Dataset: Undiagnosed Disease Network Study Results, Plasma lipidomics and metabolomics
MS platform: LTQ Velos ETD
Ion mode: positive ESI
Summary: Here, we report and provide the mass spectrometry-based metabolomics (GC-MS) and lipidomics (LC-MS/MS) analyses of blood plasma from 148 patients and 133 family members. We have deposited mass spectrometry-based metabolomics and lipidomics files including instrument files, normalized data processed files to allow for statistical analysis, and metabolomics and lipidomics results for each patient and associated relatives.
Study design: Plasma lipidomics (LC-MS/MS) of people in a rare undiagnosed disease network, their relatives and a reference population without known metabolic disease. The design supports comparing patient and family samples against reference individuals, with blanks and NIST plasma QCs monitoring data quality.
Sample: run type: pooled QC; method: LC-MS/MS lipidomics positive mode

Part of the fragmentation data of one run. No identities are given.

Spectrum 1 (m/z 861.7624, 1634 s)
ProductMz = 861.7537,844.7794,549.5788,531.5378,565.5359,564.5253,602.6473,579.6691,563.6045,843.9348
Relative = 999,848,359,271,251,220,199,186,182,159

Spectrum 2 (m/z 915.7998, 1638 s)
ProductMz = 915.7943,611.5570,633.5668,647.5245,635.6722,898.0101,586.6348,648.5655,898.8018,587.4730
Relative = 999,135,122,120,116,114,60,55,52,46

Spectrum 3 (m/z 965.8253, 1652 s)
ProductMz = 965.8179,905.8055,904.8780,948.8656,906.7663,907.8459,947.8880,597.5571,664.7395,880.5604
Relative = 999,537,314,285,199,197,166,97,90,81

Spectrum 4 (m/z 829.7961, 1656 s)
ProductMz = 570.5469,523.4723,225.2214,272.2966,95.0853,109.1010
Relative = 999,439,104,77,62,45

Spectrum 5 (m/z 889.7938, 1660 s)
ProductMz = 621.6239,611.4423,873.6894,872.5959,550.5499,549.5660,613.4220,559.4527,574.3810,599.6794
Relative = 999,741,717,690,547,435,403,395,371,368

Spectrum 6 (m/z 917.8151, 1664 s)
ProductMz = 900.0289,661.6446,901.1935,636.6058,635.6804,637.5849,578.4685,602.5835,598.5840,613.4921
Relative = 999,716,637,625,508,458,411,386,322,321

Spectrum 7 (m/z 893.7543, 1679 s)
ProductMz = 893.7471,611.4822,623.5061,613.5125,625.5060,637.4987,612.5220,624.5069,614.5136,597.4835
Relative = 999,223,188,155,49,44,36,30,23,22

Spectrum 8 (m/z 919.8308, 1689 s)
ProductMz = 901.9475,649.4834,637.7188,605.5984,599.5657,639.2391,623.1837,663.6714,677.6574,636.5002
Relative = 999,611,542,458,398,388,325,307,292,244

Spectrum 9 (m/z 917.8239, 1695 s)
ProductMz = 900.8630,618.6461,617.6442,620.7999,602.5370,630.5754,601.5626,629.6292,620.1928,592.6431
Relative = 999,667,455,389,300,290,262,176,169,164

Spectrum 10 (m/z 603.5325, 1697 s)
ProductMz = 603.5390,265.2203,339.2454,319.2625,247.2092,263.1854,529.4872,321.2393,341.2747,135.0373
Relative = 999,629,365,190,159,132,128,121,87,79

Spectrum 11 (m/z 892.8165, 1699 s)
ProductMz = 593.4905,592.5393,605.5065,604.5302,591.5396,875.7033,619.5493,618.5193,578.5076,579.4901
Relative = 999,915,497,408,331,309,176,130,129,120

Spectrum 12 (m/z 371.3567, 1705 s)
ProductMz = 244.2142,288.2738,260.2208,245.2262,258.2281,274.2904,216.1918,243.2246,204.1938,162.1300
Relative = 999,546,539,521,486,453,418,413,409,405

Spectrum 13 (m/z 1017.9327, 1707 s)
ProductMz = 369.2823,649.5522,647.5811,493.4066,565.4514
Relative = 999,509,259,76,73

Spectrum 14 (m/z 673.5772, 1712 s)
ProductMz = 303.1914,304.1691,305.1581
Relative = 999,807,124

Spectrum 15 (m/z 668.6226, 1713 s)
ProductMz = 370.3447,371.3110,369.3202,651.7443
Relative = 999,736,274,72

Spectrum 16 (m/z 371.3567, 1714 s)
ProductMz = 244.2436,245.2182,260.2576,162.1514,234.2633,259.2421,258.2404,216.1772,161.1501,204.1829
Relative = 999,692,686,599,590,569,539,538,518,511

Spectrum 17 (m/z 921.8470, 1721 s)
ProductMz = 639.6297,621.7026,640.7021,904.8510,577.6197,625.6257,637.6509,579.5912,597.6405,641.7624
Relative = 999,842,436,386,386,356,336,307,306,293

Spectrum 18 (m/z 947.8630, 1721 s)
ProductMz = 579.5280,667.5910,623.4617,663.6045,605.5738,604.5894,647.7382,665.4944,930.0780,649.6561
Relative = 999,958,944,931,798,643,614,576,562,545

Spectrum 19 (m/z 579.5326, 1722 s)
ProductMz = 239.2227,267.2319,266.2119,265.2108,137.0883,240.2662,123.1379,249.2110,151.0856,221.1360
Relative = 999,748,376,370,199,196,168,148,136,119

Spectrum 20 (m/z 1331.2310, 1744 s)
ProductMz = 680.8282,673.7527,674.8413,1279.5214,1074.0166,1312.3402,1199.8245,1313.9073,1302.3699,1081.3204
Relative = 999,590,234,117,96,93,74,69,68,66

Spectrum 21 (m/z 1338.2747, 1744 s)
ProductMz = 680.6575,1321.0599,1321.8105,681.6382,1279.3167,1280.0193,1293.0521,1263.0875,307.3105,1289.0051
Relative = 999,774,583,506,350,299,232,222,183,166

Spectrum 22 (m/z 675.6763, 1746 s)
ProductMz = 306.2832,305.2849,307.2881,369.3897,370.4225
Relative = 999,739,394,323,42

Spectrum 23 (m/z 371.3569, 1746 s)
ProductMz = 244.2310,260.2590,258.2637,288.2854,259.2722,245.2393,204.2141,162.1589,274.2883,234.2538
Relative = 999,581,578,516,502,463,437,409,392,379

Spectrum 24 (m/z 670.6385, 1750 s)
ProductMz = 370.3051,303.2466,371.3794,369.3164,653.4224,652.3912,627.5391,315.3095,410.1961,654.5996
Relative = 999,838,396,395,133,71,52,43,41,41

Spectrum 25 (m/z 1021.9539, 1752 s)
ProductMz = 370.2731,369.2891,652.5776,739.6527,653.5943,738.6124,651.5682,371.3380,733.7545,732.7602
Relative = 999,659,427,421,357,294,268,222,190,137

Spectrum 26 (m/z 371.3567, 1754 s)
ProductMz = 244.2077,245.2262,204.1881,234.1949,260.2490,258.2342,162.1211,289.2684,259.2379,261.3025
Relative = 999,679,594,586,552,538,536,532,512,496

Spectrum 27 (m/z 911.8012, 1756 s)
ProductMz = 911.8087,627.5743,629.5211,628.5392,655.5558,605.5462,599.5031,630.5831,607.5573
Relative = 999,491,207,73,65,51,47,32,24

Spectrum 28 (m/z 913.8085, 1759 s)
ProductMz = 628.5757,630.5625,627.6270,629.5499,656.5774,600.5091,606.5756,631.5359,657.5652,655.5819
Relative = 999,455,448,411,143,97,91,85,54,51

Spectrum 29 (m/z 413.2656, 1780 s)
ProductMz = 413.2615,301.1137,395.2845,331.1782,302.1983,355.2630,170.9607,353.1886
Relative = 999,648,96,52,49,38,34,34

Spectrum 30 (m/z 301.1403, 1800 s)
ProductMz = 301.1435,240.8717,245.1898,219.1092,171.2225,109.1408,227.0166,133.0337,283.2044,137.0467
Relative = 999,310,275,177,158,113,101,89,77,76
